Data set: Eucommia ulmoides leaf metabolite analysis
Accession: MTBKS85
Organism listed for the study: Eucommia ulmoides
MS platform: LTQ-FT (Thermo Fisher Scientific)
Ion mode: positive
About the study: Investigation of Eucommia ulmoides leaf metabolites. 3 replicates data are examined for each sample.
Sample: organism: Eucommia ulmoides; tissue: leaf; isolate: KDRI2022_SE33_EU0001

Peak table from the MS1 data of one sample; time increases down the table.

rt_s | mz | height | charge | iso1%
1378 | 778.264 | 8.7e4 | 1 | 42
1384 | 627.156 | 2.1e5 | 1 | 22
1390 | 378.036 | 8.9e4 | - | -
1392 | 579.127 | 9.1e4 | 1 | 28
1393 | 579.150 | 5.8e5 | 1 | 30
1395 | 344.134 | 1.6e5 | 1 | 21
1395 | 845.199 | 1.2e5 | 1 | 50
1395 | 349.090 | 9.0e4 | - | -
1398 | 716.277 | 1.5e5 | 1 | 33
1400 | 395.131 | 5.3e5 | 1 | 16
1401 | 767.260 | 1.4e5 | 1 | 39
1403 | 767.275 | 9.3e5 | 1 | 34
1403 | 390.176 | 4.5e5 | 1 | 21
1403 | 762.319 | 2.8e5 | 1 | 39
1403 | 767.235 | 2.0e5 | 1 | 33
1403 | 395.121 | 1.2e5 | 1 | 14
1403 | 745.293 | 1.1e5 | 1 | 49
1403 | 390.166 | 9.4e4 | 1 | 17
1405 | 439.158 | 1.0e5 | 1 | 18
1414 | 867.215 | 5.6e5 | 1 | 56
1416 | 355.102 | 3.2e5 | 1 | 11
1423 | 867.165 | 1.8e5 | 1 | 52
1423 | 869.221 | 9.3e4 | - | -
1428 | 1155.278 | 2.1e5 | 1 | 70
1428 | 867.198 | 1.9e5 | 1 | 55
1434 | 420.187 | 2.1e5 | 1 | 16
1434 | 779.238 | 1.0e5 | 1 | 33
1434 | 235.181 | 9.2e4 | - | -
1436 | 415.123 | 2.9e5 | - | -
1436 | 356.106 | 2.8e5 | - | -
1436 | 372.129 | 2.6e5 | 1 | 20
1436 | 377.084 | 2.3e5 | 1 | 15
1436 | 376.038 | 1.5e5 | 1 | 20
1436 | 731.145 | 9.5e4 | 1 | 23
1438 | 726.225 | 1.2e5 | 1 | 30
1438 | 292.090 | 9.5e4 | - | -
1439 | 355.103 | 2.6e6 | 1 | 2
1443 | 291.087 | 7.7e5 | 1 | 2
1443 | 355.094 | 4.9e5 | 1 | 16
1443 | 372.129 | 3.5e5 | - | -
1443 | 377.085 | 2.5e5 | - | -
1443 | 786.247 | 2.4e5 | - | -
1443 | 432.150 | 1.2e5 | - | -
1445 | 291.080 | 2.2e5 | 1 | 13
1445 | 645.154 | 1.1e5 | 1 | 37
1445 | 253.071 | 8.1e4 | 1 | 15
1446 | 705.204 | 1.3e6 | 1 | 35
1446 | 291.086 | 9.0e5 | 1 | 2
1446 | 645.182 | 7.6e5 | 1 | 34
1446 | 356.106 | 4.3e5 | 1 | 7
1446 | 355.107 | 2.4e5 | 1 | 4
1446 | 791.202 | 2.3e5 | 1 | 27
1446 | 705.170 | 1.9e5 | 1 | 42
1446 | 415.112 | 1.7e5 | 1 | 20
1446 | 769.221 | 1.6e5 | 1 | 37
1446 | 292.090 | 1.4e5 | 1 | 14
1446 | 291.084 | 1.3e5 | 1 | 22
1446 | 829.195 | 1.2e5 | 1 | 38
1446 | 829.224 | 1.2e5 | 1 | 31
1446 | 851.224 | 1.0e5 | 1 | 36
1446 | 415.130 | 9.2e4 | 1 | 21
1446 | 846.269 | 8.6e4 | 1 | 49
1448 | 415.124 | 9.8e5 | 1 | 20
1448 | 829.242 | 5.9e5 | 1 | 36
1448 | 355.098 | 2.6e5 | - | -
1459 | 713.157 | 8.8e5 | 1 | 24
1459 | 372.129 | 3.1e5 | 1 | 24
1459 | 377.084 | 2.7e5 | 1 | 16
1459 | 726.225 | 1.5e5 | 1 | 29
1459 | 713.143 | 1.4e5 | 1 | 15
1459 | 713.123 | 1.3e5 | 1 | 32
1459 | 731.145 | 1.1e5 | 1 | 26
1461 | 731.180 | 4.3e5 | 1 | 28
1461 | 376.038 | 1.9e5 | 1 | 20
1464 | 761.251 | 2.0e5 | 1 | 24
1464 | 867.215 | 1.8e5 | 1 | 54
1464 | 778.278 | 1.5e5 | 1 | 40
1465 | 783.233 | 1.1e5 | 1 | 35
1473 | 420.187 | 2.0e5 | 1 | 20
1474 | 425.142 | 1.5e5 | 1 | 14
1478 | 378.035 | 1.3e5 | 1 | 21
1480 | 235.181 | 1.0e5 | 1 | 14
1483 | 556.239 | 6.4e5 | 1 | 32
1483 | 561.195 | 5.6e5 | 1 | 19
1483 | 1099.401 | 9.5e4 | 1 | 50
1483 | 359.149 | 9.3e4 | 1 | 19
1483 | 556.218 | 8.5e4 | 1 | 32
1484 | 1094.447 | 1.4e5 | 1 | 61
1489 | 713.157 | 1.4e5 | 1 | 21
1489 | 789.247 | 9.9e4 | 1 | 31
1494 | 579.150 | 4.4e5 | 1 | 29
1501 | 538.286 | 1.4e6 | 1 | 19
1501 | 543.242 | 6.8e5 | 1 | 21
1501 | 1058.540 | 2.2e5 | 1 | 54
1501 | 538.267 | 2.2e5 | 1 | 23
1501 | 521.260 | 1.7e5 | 1 | 29
1501 | 1063.496 | 1.7e5 | 1 | 59
1501 | 543.222 | 1.2e5 | 1 | 20
1522 | 434.202 | 1.5e5 | - | -
1527 | 434.202 | 9.2e4 | - | -
